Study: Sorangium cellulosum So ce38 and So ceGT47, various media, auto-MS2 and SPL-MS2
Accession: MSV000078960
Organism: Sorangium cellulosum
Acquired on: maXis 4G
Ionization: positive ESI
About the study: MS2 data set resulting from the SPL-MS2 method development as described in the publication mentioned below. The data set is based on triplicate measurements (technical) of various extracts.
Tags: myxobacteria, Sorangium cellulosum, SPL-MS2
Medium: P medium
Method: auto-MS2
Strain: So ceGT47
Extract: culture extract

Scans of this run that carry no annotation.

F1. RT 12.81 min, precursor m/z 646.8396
peak_mz: [165.128,250.126,251.129,252.124,266.122,268.135,278.120,368.203,372.199,386.214,398.214,410.214,414.210,428.225,438.208,456.219,457.223,468.254,474.231,475.233,574.335,592.345,593.347,610.355,611.359,612.359,628.365,629.369]
rel: [0.047,1.000,0.188,0.060,0.065,0.069,0.152,0.098,0.049,0.120,0.071,0.081,0.047,0.087,0.058,0.099,0.042,0.052,0.149,0.069,0.064,0.219,0.121,0.366,0.142,0.050,0.279,0.145]

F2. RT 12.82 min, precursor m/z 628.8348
peak_mz: [165.127,250.126,251.128,252.125,266.121,268.137,278.122,296.131,368.205,386.214,396.197,410.217,412.230,414.209,428.225,438.208,456.219,468.255,474.231,505.280,574.335,592.344,593.351,594.342,610.355,611.358,612.357,614.355]
rel: [0.059,1.000,0.188,0.069,0.150,0.176,0.182,0.059,0.074,0.149,0.074,0.061,0.064,0.134,0.143,0.071,0.119,0.069,0.198,0.065,0.151,0.256,0.112,0.058,0.427,0.192,0.126,0.066]

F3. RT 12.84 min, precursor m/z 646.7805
peak_mz: [222.094,250.126,251.129,252.123,266.121,268.136,278.120,368.204,372.198,386.213,398.214,410.214,414.208,428.224,438.208,456.219,468.255,474.230,475.231,486.266,574.333,592.344,593.348,610.355,611.358,612.359,628.365,629.368]
rel: [0.048,1.000,0.194,0.053,0.072,0.071,0.173,0.100,0.054,0.124,0.072,0.098,0.057,0.106,0.055,0.110,0.049,0.202,0.049,0.054,0.096,0.276,0.142,0.438,0.177,0.055,0.309,0.130]

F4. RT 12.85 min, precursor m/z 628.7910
peak_mz: [165.127,250.126,251.129,267.126,268.138,278.122,279.125,288.139,296.130,354.188,368.206,372.200,386.214,410.213,414.209,428.222,446.234,456.218,468.258,474.229,486.266,574.335,592.343,593.346,596.339,610.354,611.359,612.361]
rel: [0.096,1.000,0.154,0.051,0.077,0.116,0.068,0.057,0.053,0.055,0.071,0.062,0.183,0.084,0.065,0.116,0.059,0.114,0.099,0.212,0.125,0.073,0.315,0.091,0.056,0.487,0.152,0.077]

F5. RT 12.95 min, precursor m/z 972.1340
peak_mz: [201.164,203.142,229.045,237.220,247.058,301.143,305.135,311.188,311.258,312.261,313.264,339.288,391.224,435.257,447.250,448.251,449.260,465.261,466.265,467.264,471.273,483.272,489.282,497.285,498.294,511.267,969.389,970.406]
rel: [0.014,0.010,0.016,0.013,0.038,0.012,0.014,0.012,1.000,0.242,0.032,0.011,0.023,0.012,0.118,0.029,0.011,0.121,0.034,0.011,0.036,0.021,0.012,0.029,0.012,0.013,0.014,0.013]

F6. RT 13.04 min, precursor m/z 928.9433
peak_mz: [198.051,216.062,282.277,311.256,313.273,314.277,393.241,394.241,436.281,437.288,454.292,455.296,456.298,457.296,465.275,497.289,498.293,597.698,654.345]
rel: [0.049,0.045,0.070,0.058,0.626,0.212,0.153,0.045,0.292,0.091,1.000,0.234,0.078,0.035,0.034,0.042,0.034,0.046,0.036]

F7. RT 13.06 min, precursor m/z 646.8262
peak_mz: [250.125,264.141,265.145,266.138,280.137,282.152,292.136,368.202,386.214,387.218,410.215,412.230,428.223,438.210,456.218,474.228,475.232,486.262,574.333,575.338,592.343,593.347,610.355,611.359,612.356,628.365,629.368,630.364]
rel: [0.111,1.000,0.245,0.070,0.066,0.105,0.300,0.155,0.162,0.070,0.155,0.059,0.126,0.087,0.144,0.243,0.087,0.060,0.145,0.110,0.315,0.202,0.651,0.264,0.070,0.418,0.163,0.084]

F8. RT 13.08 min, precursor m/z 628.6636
peak_mz: [222.093,250.126,262.125,264.140,278.120,282.148,292.136,354.187,368.198,372.197,384.201,386.217,398.216,400.198,442.204,454.240,460.216,474.229,486.267,560.320,578.326,579.335,592.343,593.352,596.339,610.356,612.331,614.350]
rel: [0.075,1.000,0.069,0.298,0.203,0.062,0.061,0.182,0.086,0.152,0.071,0.069,0.071,0.092,0.163,0.069,0.145,0.104,0.063,0.093,0.121,0.067,0.080,0.070,0.144,0.120,0.075,0.250]

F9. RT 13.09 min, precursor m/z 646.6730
peak_mz: [189.127,250.125,251.127,264.142,265.144,278.122,282.151,292.137,368.203,372.200,386.215,398.216,410.215,428.223,438.212,446.240,456.221,474.230,475.231,486.270,574.335,592.344,593.351,610.353,611.359,612.354,628.366,629.367]
rel: [0.099,0.324,0.084,1.000,0.154,0.090,0.112,0.298,0.284,0.100,0.172,0.095,0.127,0.083,0.094,0.098,0.134,0.310,0.129,0.086,0.129,0.375,0.140,0.604,0.265,0.103,0.503,0.275]

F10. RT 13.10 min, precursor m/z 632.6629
peak_mz: [165.127,222.097,250.126,251.128,264.139,278.120,303.160,346.187,352.172,354.186,372.199,373.195,382.185,384.200,398.217,424.195,436.230,442.202,454.245,460.213,472.257,560.321,578.327,596.338,597.340,598.342,614.346,615.346]
rel: [0.087,0.099,1.000,0.129,0.083,0.198,0.069,0.078,0.079,0.121,0.099,0.088,0.071,0.086,0.087,0.080,0.077,0.204,0.104,0.096,0.074,0.094,0.170,0.119,0.072,0.084,0.153,0.086]

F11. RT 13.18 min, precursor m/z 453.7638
peak_mz: [232.095,282.280,283.282,299.258,300.261,311.257,356.187]
rel: [0.076,1.000,0.336,0.312,0.099,0.040,0.051]

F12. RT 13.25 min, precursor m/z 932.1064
peak_mz: [175.149,191.143,193.159,199.148,201.163,203.179,213.164,215.180,217.122,225.112,241.195,243.210,253.195,259.206,343.190,421.273,439.283,455.277,457.294,799.477,817.489,818.489,877.560,895.572,896.575,913.582,914.586,915.587]
rel: [0.190,0.197,0.448,0.201,0.356,0.232,0.183,0.280,0.239,0.182,0.193,0.229,0.177,0.225,0.250,0.203,0.453,0.187,0.389,0.319,0.367,0.237,0.193,0.511,0.312,1.000,0.700,0.218]

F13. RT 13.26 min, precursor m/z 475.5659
peak_mz: [159.117,171.117,173.132,175.149,183.117,185.132,187.148,191.143,195.117,197.132,199.148,201.164,209.133,211.148,213.164,223.149,225.164,229.123,229.159,237.165,255.174,285.148,287.163,297.220,303.160,343.190,439.284,457.293]
rel: [0.493,0.426,0.488,0.476,0.400,0.424,0.486,0.431,0.507,0.527,0.535,0.485,0.565,0.490,0.550,0.546,0.456,0.416,0.507,0.403,0.468,0.587,0.393,0.514,0.484,0.411,0.914,1.000]

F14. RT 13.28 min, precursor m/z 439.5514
peak_mz: [159.117,169.101,171.117,173.133,181.100,183.116,185.133,187.148,195.117,197.133,199.148,201.165,209.132,210.138,211.148,213.164,214.169,223.147,225.163,233.115,237.164,239.179,240.186,249.165,251.179,265.194,353.212,421.272]
rel: [0.476,0.426,0.745,0.524,0.416,0.488,0.638,0.500,0.793,0.659,0.788,0.755,1.000,0.426,0.895,0.659,0.431,0.981,0.602,0.452,0.748,0.614,0.416,0.619,0.797,0.676,0.807,0.795]

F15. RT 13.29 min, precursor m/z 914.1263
peak_mz: [185.132,187.149,189.163,193.158,197.132,199.147,201.164,209.132,211.147,231.173,237.163,249.163,287.165,297.184,325.178,343.190,361.199,421.272,439.283,440.286,455.279,457.293,799.476,800.478,817.486,877.562,895.570,896.573]
rel: [0.226,0.260,0.324,0.281,0.228,0.403,0.300,0.237,0.271,0.240,0.254,0.269,0.227,0.227,0.326,0.402,0.295,0.307,1.000,0.271,0.503,0.485,0.344,0.255,0.323,0.442,0.844,0.480]

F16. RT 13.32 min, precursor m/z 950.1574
peak_mz: [191.145,201.164,299.258,300.261,308.294,315.193,325.272,326.276,339.289,340.292,419.253,439.282,440.287,457.295,462.298,463.300,480.308,481.309,743.445,817.486,835.490,877.560,878.562,895.566,896.579,913.579,914.587,931.588]
rel: [0.051,0.072,0.178,0.102,0.094,0.044,0.177,0.047,0.662,0.095,0.059,0.050,0.043,0.095,0.208,0.060,1.000,0.126,0.043,0.070,0.044,0.048,0.045,0.089,0.054,0.105,0.107,0.086]

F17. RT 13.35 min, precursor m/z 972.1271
peak_mz: [225.165,247.055,299.261,325.185,325.273,326.278,337.272,339.289,365.243,401.192,402.194,419.254,421.271,439.288,440.285,457.295,461.264,480.306,481.304,495.271,497.286,498.290,499.292,502.290,513.251]
rel: [0.022,0.019,0.023,0.024,0.779,0.200,0.017,0.061,0.021,0.040,0.022,0.018,0.017,0.021,0.020,0.032,0.020,0.034,0.029,0.022,1.000,0.364,0.073,0.019,0.042]

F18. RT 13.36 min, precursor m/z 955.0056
peak_mz: [308.293,312.265,325.273,339.288,340.292,419.255,420.261,462.297,463.303,464.303,480.307,481.311,482.313,483.330,497.286]
rel: [0.069,0.041,0.179,0.788,0.221,0.110,0.055,0.232,0.080,0.046,1.000,0.282,0.080,0.049,0.059]

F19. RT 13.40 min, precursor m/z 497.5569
peak_mz: [251.237,325.273,326.276,327.277,365.245,401.191,402.195,495.273]
rel: [0.037,1.000,0.171,0.040,0.060,0.084,0.044,0.052]

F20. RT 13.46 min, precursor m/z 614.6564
peak_mz: [250.126,251.128,266.120,268.136,269.140,278.120,279.123,296.131,319.223,320.255,321.258,354.188,372.198,414.211,430.203,442.203,443.209,460.215,461.217,462.216,560.318,578.326,579.334,582.323,596.339,597.342,598.343,599.336]
rel: [0.907,0.172,0.092,0.329,0.051,0.208,0.063,0.050,0.037,1.000,0.146,0.048,0.067,0.037,0.041,0.185,0.059,0.341,0.157,0.037,0.051,0.136,0.087,0.043,0.598,0.293,0.082,0.041]

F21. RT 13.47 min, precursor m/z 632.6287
peak_mz: [250.126,251.129,252.124,266.120,267.127,268.136,269.139,278.121,279.124,296.132,372.199,384.197,414.209,424.192,442.204,443.207,460.214,461.217,462.215,560.317,578.328,579.332,596.340,597.342,598.342,614.350,615.353,616.352]
rel: [1.000,0.167,0.042,0.066,0.035,0.275,0.042,0.210,0.033,0.039,0.046,0.034,0.032,0.031,0.218,0.063,0.423,0.120,0.037,0.043,0.132,0.057,0.611,0.202,0.060,0.268,0.146,0.040]

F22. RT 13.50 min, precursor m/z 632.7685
peak_mz: [250.126,251.129,252.123,266.120,268.136,269.140,278.121,279.124,296.131,354.188,372.199,384.198,414.208,424.193,442.204,443.207,460.215,461.218,462.216,560.318,578.329,579.331,596.341,597.343,598.343,614.351,615.352,616.352]
rel: [1.000,0.150,0.037,0.060,0.236,0.036,0.203,0.033,0.044,0.030,0.050,0.028,0.034,0.025,0.213,0.066,0.402,0.122,0.032,0.047,0.119,0.052,0.604,0.241,0.056,0.264,0.107,0.029]

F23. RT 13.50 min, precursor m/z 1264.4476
peak_mz: [250.126,460.214,461.217,578.328,596.340,597.343,598.341,599.342,614.351,615.354,616.353,617.353]
rel: [0.024,0.043,0.011,0.025,0.375,0.161,0.046,0.010,1.000,0.386,0.101,0.022]

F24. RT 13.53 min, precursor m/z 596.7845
peak_mz: [193.089,250.126,251.130,266.122,268.136,278.121,298.275,299.274,352.126,354.188,372.189,382.182,414.210,442.202,443.211,460.213,578.328]
rel: [0.151,1.000,0.169,0.136,0.145,0.201,0.123,0.149,0.156,0.143,0.110,0.147,0.113,0.342,0.162,0.123,0.219]

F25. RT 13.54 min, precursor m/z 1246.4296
peak_mz: [250.127,460.213,461.215,578.325,579.333,582.326,596.338,597.342,598.344,614.350,615.352,616.352,617.355]
rel: [0.036,0.034,0.010,0.022,0.010,0.014,0.187,0.078,0.024,1.000,0.422,0.110,0.027]

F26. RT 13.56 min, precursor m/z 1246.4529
peak_mz: [250.125,278.125,460.212,461.214,578.333,583.332,596.340,597.342,598.344,614.350,615.353,616.354,617.352]
rel: [0.028,0.014,0.043,0.017,0.019,0.016,0.255,0.070,0.034,1.000,0.482,0.117,0.047]

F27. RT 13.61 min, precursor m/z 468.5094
peak_mz: [275.091,296.293,297.297,299.258,308.332,327.289,328.292,329.134,329.295,373.164,373.193,407.252]
rel: [0.138,0.196,0.058,0.041,0.056,1.000,0.339,0.048,0.046,0.046,0.043,0.038]

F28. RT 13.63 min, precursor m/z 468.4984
peak_mz: [251.096,257.155,275.092,276.093,296.293,327.288,328.291,345.170,455.185]
rel: [0.055,0.046,0.089,0.043,0.150,1.000,0.240,0.041,0.065]

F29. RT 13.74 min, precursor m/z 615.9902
peak_mz: [222.094,223.098,250.126,251.128,268.137,276.141,278.120,296.131,354.188,372.200,398.213,408.198,409.201,426.208,427.212,442.207,444.220,445.221,460.218,462.230,544.323,545.327,562.331,580.345,596.338,597.342,598.354,614.348]
rel: [0.099,0.049,1.000,0.185,0.082,0.056,0.132,0.063,0.048,0.082,0.087,0.176,0.049,0.408,0.097,0.070,0.328,0.132,0.055,0.172,0.091,0.054,0.089,0.125,0.145,0.075,0.179,0.088]

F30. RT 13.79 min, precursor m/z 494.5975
peak_mz: [159.116,173.020,177.161,185.131,191.106,195.174,201.090,209.132,213.164,217.122,223.148,225.112,229.051,243.174,247.060,269.153,271.242,273.223,287.164,288.168,305.174,309.259,325.273,326.276,423.289,441.298,442.303,459.312]
rel: [0.072,0.056,0.046,0.058,0.061,0.094,0.053,0.058,0.067,0.049,0.056,0.052,0.058,0.045,0.068,0.057,0.050,0.066,0.111,0.061,0.050,0.048,1.000,0.148,0.115,0.130,0.051,0.056]

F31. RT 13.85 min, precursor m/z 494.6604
peak_mz: [169.102,175.148,177.164,181.102,183.116,185.134,187.149,195.174,199.148,201.164,207.103,213.165,217.195,219.104,223.149,239.181,269.155,275.162,287.164,313.251,325.273,326.278,381.277,423.286,441.298,442.304,459.309,460.309]
rel: [0.095,0.084,0.115,0.086,0.147,0.118,0.105,0.102,0.171,0.084,0.088,0.110,0.082,0.083,0.095,0.093,0.131,0.103,0.217,0.083,1.000,0.149,0.095,0.086,0.232,0.121,0.175,0.083]

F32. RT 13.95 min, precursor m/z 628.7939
peak_mz: [250.126,251.129,252.124,266.121,267.125,268.137,278.121,296.131,307.204,384.197,386.211,398.217,410.212,428.226,438.205,444.219,456.219,457.221,458.212,474.230,475.232,476.227,574.334,592.343,593.346,610.355,611.357,612.357]
rel: [1.000,0.186,0.045,0.049,0.047,0.267,0.189,0.077,0.042,0.043,0.072,0.045,0.052,0.098,0.076,0.051,0.267,0.068,0.043,0.423,0.167,0.047,0.073,0.164,0.082,0.955,0.255,0.109]

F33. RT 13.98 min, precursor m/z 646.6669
peak_mz: [222.131,250.125,251.128,252.124,264.141,266.120,268.136,269.138,278.120,292.134,325.216,384.198,386.213,456.219,457.222,474.229,475.233,476.231,574.332,592.344,593.349,594.352,610.354,611.357,612.360,628.364,629.368,630.370]
rel: [0.053,1.000,0.137,0.072,0.163,0.053,0.227,0.048,0.096,0.055,0.050,0.063,0.063,0.185,0.066,0.503,0.131,0.056,0.041,0.171,0.054,0.042,0.561,0.233,0.087,0.322,0.123,0.043]

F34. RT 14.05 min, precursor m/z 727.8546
peak_mz: [207.211,266.245,285.258,292.264,302.282,303.287,325.270,344.291,362.304,442.274,497.286,550.495,551.497,568.508,569.510,586.517,587.521,588.528,614.348,628.362,633.357,648.469,700.521,709.522,713.532]
rel: [0.074,0.052,0.208,0.048,0.107,0.056,0.054,0.081,0.190,0.062,0.045,0.241,0.082,0.399,0.165,1.000,0.511,0.098,0.058,0.068,0.044,0.048,0.052,0.062,0.071]

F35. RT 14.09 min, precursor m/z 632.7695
peak_mz: [189.127,248.110,250.126,251.129,252.123,266.121,267.127,268.136,278.121,296.131,354.189,370.183,372.198,384.199,400.193,402.209,430.204,442.203,460.214,542.305,560.319,561.321,578.329,579.331,596.340,597.342,598.342,614.349]
rel: [0.081,0.061,1.000,0.158,0.066,0.165,0.084,0.147,0.260,0.116,0.177,0.063,0.192,0.070,0.104,0.101,0.096,0.101,0.163,0.060,0.170,0.061,0.490,0.199,0.639,0.291,0.062,0.105]

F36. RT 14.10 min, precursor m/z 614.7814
peak_mz: [189.127,250.126,251.128,266.121,268.134,278.120,279.125,354.188,372.199,382.181,384.202,400.191,402.208,430.204,431.204,442.204,454.242,460.214,542.307,543.310,560.315,561.320,578.328,579.332,580.330,596.339,597.343,598.344]
rel: [0.070,1.000,0.109,0.201,0.146,0.365,0.091,0.208,0.218,0.086,0.083,0.082,0.183,0.128,0.087,0.122,0.071,0.267,0.104,0.090,0.174,0.118,0.646,0.318,0.087,0.996,0.334,0.157]

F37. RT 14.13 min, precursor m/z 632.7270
peak_mz: [189.128,250.126,251.129,266.121,267.127,268.136,278.121,296.131,354.188,358.183,370.183,372.198,384.198,400.193,402.208,430.204,442.204,460.214,542.306,560.318,561.322,578.329,579.332,580.333,596.340,597.342,598.342,614.349]
rel: [0.082,1.000,0.165,0.165,0.073,0.139,0.313,0.080,0.170,0.054,0.062,0.212,0.077,0.088,0.079,0.128,0.130,0.153,0.056,0.170,0.079,0.487,0.190,0.067,0.791,0.305,0.090,0.084]

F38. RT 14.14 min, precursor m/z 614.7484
peak_mz: [250.126,251.129,266.120,267.127,268.135,278.121,279.122,293.187,296.130,354.187,358.183,372.200,396.197,400.193,402.211,430.204,442.203,460.214,461.216,542.307,560.317,561.323,578.329,579.332,580.326,596.340,597.343,598.341]
rel: [0.756,0.087,0.216,0.079,0.106,0.275,0.083,0.083,0.076,0.158,0.089,0.212,0.080,0.077,0.111,0.155,0.123,0.244,0.080,0.148,0.237,0.107,0.633,0.235,0.093,1.000,0.540,0.165]

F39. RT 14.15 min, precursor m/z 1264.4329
peak_mz: [250.126,278.121,354.188,372.159,372.198,373.201,400.195,430.204,460.215,461.215,542.307,560.318,561.318,578.328,579.333,580.331,596.340,597.343,598.342,599.340,614.350,615.354,616.353,617.351,632.358,633.362]
rel: [0.037,0.018,0.013,0.010,0.023,0.011,0.012,0.015,0.029,0.015,0.012,0.039,0.015,0.103,0.044,0.020,1.000,0.398,0.117,0.026,0.601,0.233,0.063,0.025,0.028,0.017]

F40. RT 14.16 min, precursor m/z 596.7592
peak_mz: [250.127,442.191,454.266,460.217,497.288,498.290,503.298,578.328,579.337]
rel: [0.761,0.468,0.652,0.642,0.615,0.606,0.505,0.972,1.000]

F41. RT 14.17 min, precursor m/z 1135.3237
peak_mz: [207.136,250.126,278.121,354.188,355.195,372.197,400.194,402.210,418.201,430.201,460.213,542.305,560.317,561.322,578.329,579.331,580.338,596.340,597.342,598.342,599.343,614.349,615.353,616.350,617.352,632.362]
rel: [0.011,0.045,0.034,0.023,0.011,0.017,0.011,0.012,0.010,0.013,0.025,0.020,0.047,0.015,0.137,0.041,0.023,1.000,0.341,0.145,0.034,0.495,0.171,0.081,0.023,0.014]

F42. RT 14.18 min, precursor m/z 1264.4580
peak_mz: [250.125,402.211,460.212,488.240,560.318,561.330,562.308,578.328,579.331,580.320,596.339,596.396,597.341,598.344,599.339,614.350,615.353,616.353,617.353,632.358,637.527]
rel: [0.039,0.018,0.022,0.023,0.034,0.027,0.021,0.125,0.032,0.024,1.000,0.033,0.456,0.128,0.037,0.688,0.324,0.099,0.029,0.032,0.022]

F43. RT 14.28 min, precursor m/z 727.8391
peak_mz: [207.211,249.220,266.248,267.247,285.255,286.259,299.196,302.282,362.305,363.306,501.285,550.493,551.500,568.508,569.510,570.521,586.517,587.520,588.529,628.370,646.376,647.380,648.477,709.528]
rel: [0.079,0.050,0.063,0.044,0.161,0.041,0.037,0.116,0.196,0.038,0.034,0.121,0.038,0.339,0.151,0.061,1.000,0.403,0.099,0.032,0.051,0.038,0.063,0.074]

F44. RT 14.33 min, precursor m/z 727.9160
peak_mz: [207.212,266.249,285.259,292.264,302.283,303.288,362.247,362.305,503.320,550.496,551.504,568.506,569.511,570.512,586.519,587.522,588.526,648.472]
rel: [0.059,0.093,0.263,0.074,0.147,0.048,0.048,0.235,0.064,0.238,0.086,0.670,0.248,0.082,1.000,0.650,0.165,0.071]

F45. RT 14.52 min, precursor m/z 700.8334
peak_mz: [239.180,285.255,302.287,306.278,307.282,349.286,387.289,395.251,498.444,554.494,559.507,560.510,561.516,562.517,572.497,586.519,587.523]
rel: [0.061,0.061,0.042,0.146,0.082,0.046,0.051,0.049,0.059,0.044,1.000,0.457,0.103,0.072,0.067,0.067,0.048]

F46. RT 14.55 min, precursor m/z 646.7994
peak_mz: [189.127,250.126,251.129,266.120,267.126,268.136,278.120,368.204,384.197,386.214,387.217,396.197,414.209,416.223,444.220,456.219,474.230,556.323,574.333,575.337,592.343,593.347,594.348,610.355,611.358,612.358,616.366,628.364]
rel: [0.085,1.000,0.200,0.168,0.093,0.116,0.180,0.193,0.165,0.306,0.100,0.112,0.121,0.103,0.160,0.184,0.177,0.099,0.333,0.120,0.671,0.277,0.115,0.973,0.426,0.128,0.111,0.129]

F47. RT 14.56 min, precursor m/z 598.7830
peak_mz: [165.128,191.142,225.163,248.110,250.126,251.129,266.121,268.136,277.193,278.120,329.175,372.199,388.191,409.200,416.223,426.210,427.214,428.206,438.243,444.219,445.222,446.219,462.231,544.323,562.332,580.342,581.348,592.348]
rel: [0.063,0.057,0.057,0.074,1.000,0.199,0.114,0.269,0.082,0.144,0.067,0.175,0.067,0.061,0.057,0.256,0.079,0.070,0.059,0.671,0.322,0.124,0.060,0.112,0.125,0.255,0.150,0.084]

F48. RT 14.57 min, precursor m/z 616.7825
peak_mz: [165.127,177.091,250.126,251.129,252.124,266.121,268.137,269.139,278.121,296.131,320.131,354.188,358.182,372.200,398.214,426.209,427.212,444.220,445.223,446.221,544.322,562.333,563.336,580.344,581.347,598.355,599.358,600.359]
rel: [0.040,0.037,0.834,0.141,0.034,0.107,0.239,0.045,0.138,0.087,0.057,0.035,0.039,0.063,0.063,0.374,0.090,1.000,0.255,0.069,0.041,0.092,0.040,0.221,0.089,0.604,0.268,0.071]

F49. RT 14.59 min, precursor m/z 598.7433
peak_mz: [165.127,173.133,177.091,191.144,196.040,250.126,251.128,266.120,267.126,268.136,269.139,278.121,279.124,296.132,320.128,358.182,372.198,398.214,426.209,427.212,444.219,445.222,446.223,462.230,562.332,563.337,580.346,581.347]
rel: [0.050,0.059,0.086,0.047,0.047,0.763,0.155,0.115,0.104,0.275,0.044,0.217,0.048,0.106,0.058,0.064,0.078,0.059,0.396,0.171,1.000,0.242,0.122,0.048,0.142,0.050,0.331,0.135]

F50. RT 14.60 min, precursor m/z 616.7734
peak_mz: [165.127,250.126,251.129,252.122,266.121,267.127,268.136,278.120,296.131,320.131,354.187,358.182,372.198,398.213,408.198,426.209,427.212,444.220,445.223,446.222,544.324,562.334,563.336,580.345,581.347,598.356,599.358,600.358]
rel: [0.034,0.875,0.154,0.045,0.130,0.049,0.234,0.153,0.079,0.041,0.040,0.048,0.087,0.056,0.032,0.373,0.111,1.000,0.303,0.075,0.043,0.094,0.035,0.232,0.093,0.767,0.304,0.067]

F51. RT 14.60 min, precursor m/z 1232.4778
peak_mz: [250.126,426.208,444.219,445.222,446.220,462.229,463.234,562.333,563.337,580.344,581.347,582.347,598.356,599.358,600.358,601.356,616.365]
rel: [0.017,0.018,0.170,0.044,0.016,0.031,0.013,0.030,0.014,0.161,0.069,0.017,1.000,0.366,0.113,0.025,0.013]
